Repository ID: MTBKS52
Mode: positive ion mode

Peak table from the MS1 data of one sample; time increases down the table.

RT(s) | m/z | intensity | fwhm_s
962 | 111.522 | 4.2e1 | 4
962 | 522.523 | 3.5e1 | 6
962 | 332.304 | 2.9e1 | 6
962 | 633.620 | 2.9e1 | 3
962 | 577.574 | 2.7e1 | 4
963 | 139.996 | 5.2e1 | 4
963 | 630.606 | 3.3e1 | 12
963 | 603.564 | 3.2e1 | 8
963 | 534.503 | 2.7e1 | 3
963 | 484.490 | 1.6e1 | 5
963 | 101.509 | 1.0e1 | 4
964 | 554.577 | 5.0e1 | 10
964 | 524.532 | 4.5e1 | 6
964 | 111.525 | 4.1e1 | 4
964 | 593.598 | 3.2e1 | 5
964 | 141.964 | 2.9e1 | 8
964 | 539.550 | 2.9e1 | 5
964 | 508.502 | 2.3e1 | 9
964 | 629.594 | 2.1e1 | 3
964 | 561.530 | 2.1e1 | 10
964 | 712.687 | 1.5e1 | 3
964 | 437.368 | 1.1e1 | 3
964 | 538.551 | 4.8e1 | 5
964 | 610.636 | 3.9e1 | 5
964 | 674.670 | 3.0e1 | 10
964 | 569.599 | 2.2e1 | 8
965 | 383.322 | 4.6e1 | 5
965 | 553.566 | 3.3e1 | 17
965 | 551.559 | 2.9e1 | 5
965 | 555.588 | 2.1e1 | 6
965 | 516.449 | 1.1e1 | 4
965 | 215.132 | 1.0e1 | 4
965 | 596.622 | 4.9e1 | 12
965 | 602.572 | 3.9e1 | 23
965 | 522.514 | 3.0e1 | 5
966 | 624.648 | 4.2e1 | 9
966 | 650.652 | 4.2e1 | 5
966 | 652.678 | 3.2e1 | 15
966 | 510.505 | 3.1e1 | 6
966 | 589.560 | 2.4e1 | 4
966 | 583.596 | 2.4e1 | 7
966 | 391.296 | 1.8e1 | 9
966 | 754.736 | 9.8e0 | 2
966 | 721.633 | 9.6e0 | 4
966 | 593.589 | 4.1e1 | 4
966 | 565.552 | 3.2e1 | 3
966 | 598.634 | 2.1e1 | 4
966 | 145.962 | 1.9e1 | 5
966 | 558.509 | 1.8e1 | 3
966 | 668.674 | 1.6e1 | 5
967 | 648.651 | 4.4e1 | 9
967 | 540.560 | 4.0e1 | 7
967 | 616.600 | 3.9e1 | 4
967 | 651.676 | 3.0e1 | 5
967 | 141.001 | 2.9e1 | 2
967 | 171.162 | 1.1e1 | 4
967 | 241.891 | 1.0e1 | 3
967 | 538.539 | 5.0e1 | 10
967 | 536.522 | 4.8e1 | 3
967 | 588.553 | 3.5e1 | 4
967 | 111.522 | 2.9e1 | 5
967 | 528.551 | 1.9e1 | 5
967 | 241.902 | 1.2e1 | 6
968 | 568.584 | 5.3e1 | 7
968 | 590.571 | 4.9e1 | 4
968 | 636.656 | 4.4e1 | 9
968 | 637.650 | 2.9e1 | 5
968 | 563.544 | 2.3e1 | 7
968 | 673.660 | 2.0e1 | 5
968 | 529.450 | 1.7e1 | 4
968 | 100.017 | 1.6e1 | 6
968 | 716.203 | 1.2e1 | 6
968 | 354.293 | 8.8e0 | 5
968 | 660.649 | 3.9e1 | 36
968 | 534.504 | 3.0e1 | 5
968 | 703.689 | 1.4e1 | 4
968 | 217.112 | 1.4e1 | 10
969 | 656.618 | 2.9e1 | 6
969 | 484.502 | 1.6e1 | 4
969 | 662.659 | 5.0e1 | 6
969 | 646.633 | 4.3e1 | 15
969 | 548.531 | 3.3e1 | 11
969 | 630.597 | 3.1e1 | 6
969 | 575.551 | 2.3e1 | 6
969 | 110.020 | 1.5e1 | 3
970 | 672.652 | 3.9e1 | 6
970 | 664.687 | 3.2e1 | 4
970 | 556.590 | 2.8e1 | 5
970 | 680.709 | 2.5e1 | 3
970 | 525.508 | 1.7e1 | 5
970 | 572.531 | 1.7e1 | 5
970 | 595.602 | 3.8e1 | 12
970 | 616.590 | 3.7e1 | 5
970 | 605.588 | 3.5e1 | 11
970 | 512.531 | 3.3e1 | 8
970 | 498.518 | 2.5e1 | 5
970 | 273.177 | 2.3e1 | 8
970 | 321.323 | 2.0e1 | 4
970 | 641.570 | 1.5e1 | 5
970 | 472.480 | 8.8e0 | 6
971 | 143.963 | 3.4e1 | 6
971 | 228.203 | 3.2e1 | 5
971 | 644.625 | 2.9e1 | 4
971 | 758.779 | 9.1e0 | 4
971 | 624.654 | 3.3e1 | 5
971 | 496.498 | 3.0e1 | 8
971 | 141.000 | 2.7e1 | 10
971 | 614.574 | 2.6e1 | 4
971 | 531.460 | 1.5e1 | 5
971 | 527.543 | 1.3e1 | 5
971 | 557.475 | 1.2e1 | 5
971 | 142.098 | 8.8e0 | 3
972 | 634.637 | 4.5e1 | 18
972 | 591.575 | 3.5e1 | 10
972 | 603.572 | 2.9e1 | 7
972 | 647.637 | 2.8e1 | 11
972 | 525.522 | 2.2e1 | 11
972 | 136.023 | 1.2e1 | 4
972 | 582.614 | 4.2e1 | 6
972 | 678.710 | 2.8e1 | 5
972 | 692.712 | 2.2e1 | 5
972 | 715.205 | 2.0e1 | 9
973 | 562.544 | 4.3e1 | 7
973 | 567.580 | 3.6e1 | 9
973 | 676.682 | 2.8e1 | 4
973 | 637.651 | 2.8e1 | 7
973 | 111.525 | 2.6e1 | 7
973 | 518.479 | 1.9e1 | 9
973 | 598.659 | 1.5e1 | 3
973 | 708.727 | 1.3e1 | 4
973 | 604.588 | 5.4e1 | 11
973 | 718.723 | 2.4e1 | 6
973 | 670.619 | 2.0e1 | 5
973 | 112.523 | 1.7e1 | 7
973 | 716.716 | 1.7e1 | 4
973 | 142.991 | 1.2e1 | 5
974 | 576.551 | 3.8e1 | 3
974 | 658.626 | 3.0e1 | 4
974 | 243.897 | 3.0e1 | 8
974 | 560.540 | 2.7e1 | 3
974 | 273.171 | 2.5e1 | 4
974 | 564.556 | 5.7e1 | 8
974 | 688.669 | 3.4e1 | 5
974 | 621.633 | 3.2e1 | 3
974 | 567.570 | 3.2e1 | 5
974 | 551.542 | 2.7e1 | 9
974 | 666.691 | 2.6e1 | 6
974 | 631.614 | 2.6e1 | 5
974 | 575.536 | 2.6e1 | 8
974 | 656.618 | 2.3e1 | 5
974 | 643.625 | 1.6e1 | 4
974 | 653.685 | 1.6e1 | 3
974 | 544.484 | 1.4e1 | 4
974 | 619.465 | 9.3e0 | 5
975 | 674.659 | 3.4e1 | 3
975 | 510.512 | 2.6e1 | 2
975 | 586.541 | 2.6e1 | 6
975 | 696.667 | 2.1e1 | 6
975 | 549.521 | 1.9e1 | 11
975 | 545.493 | 1.4e1 | 3
975 | 748.726 | 1.2e1 | 6
975 | 635.160 | 3.8e1 | 3
975 | 574.541 | 3.2e1 | 5
975 | 635.643 | 2.8e1 | 5
975 | 675.652 | 2.2e1 | 4
975 | 124.091 | 1.1e1 | 10
975 | 102.071 | 9.3e0 | 5
976 | 636.647 | 5.1e1 | 10
976 | 146.985 | 4.7e1 | 14
976 | 610.636 | 4.0e1 | 5
976 | 139.995 | 3.5e1 | 4
976 | 141.966 | 2.9e1 | 11
976 | 634.168 | 2.5e1 | 3
976 | 223.996 | 1.7e1 | 4
976 | 566.572 | 5.4e1 | 6
976 | 552.560 | 5.4e1 | 5
976 | 662.677 | 3.7e1 | 7
976 | 652.693 | 3.3e1 | 5
976 | 673.640 | 2.0e1 | 5
976 | 570.589 | 1.6e1 | 5
977 | 508.504 | 2.0e1 | 3
977 | 678.684 | 3.5e1 | 9
977 | 319.313 | 3.1e1 | 4
977 | 607.601 | 2.9e1 | 5
977 | 273.178 | 2.6e1 | 6
977 | 684.654 | 2.3e1 | 9
977 | 186.982 | 1.2e1 | 6
977 | 717.689 | 9.1e0 | 4
978 | 554.577 | 4.8e1 | 13
978 | 618.617 | 4.1e1 | 3
978 | 579.571 | 3.8e1 | 7
978 | 560.528 | 3.6e1 | 10
978 | 583.605 | 2.6e1 | 6
978 | 670.628 | 2.4e1 | 4
978 | 493.461 | 1.2e1 | 6
978 | 534.509 | 3.4e1 | 6
978 | 537.526 | 2.3e1 | 8
978 | 575.523 | 2.3e1 | 4
978 | 494.481 | 2.2e1 | 9
978 | 555.569 | 2.1e1 | 5
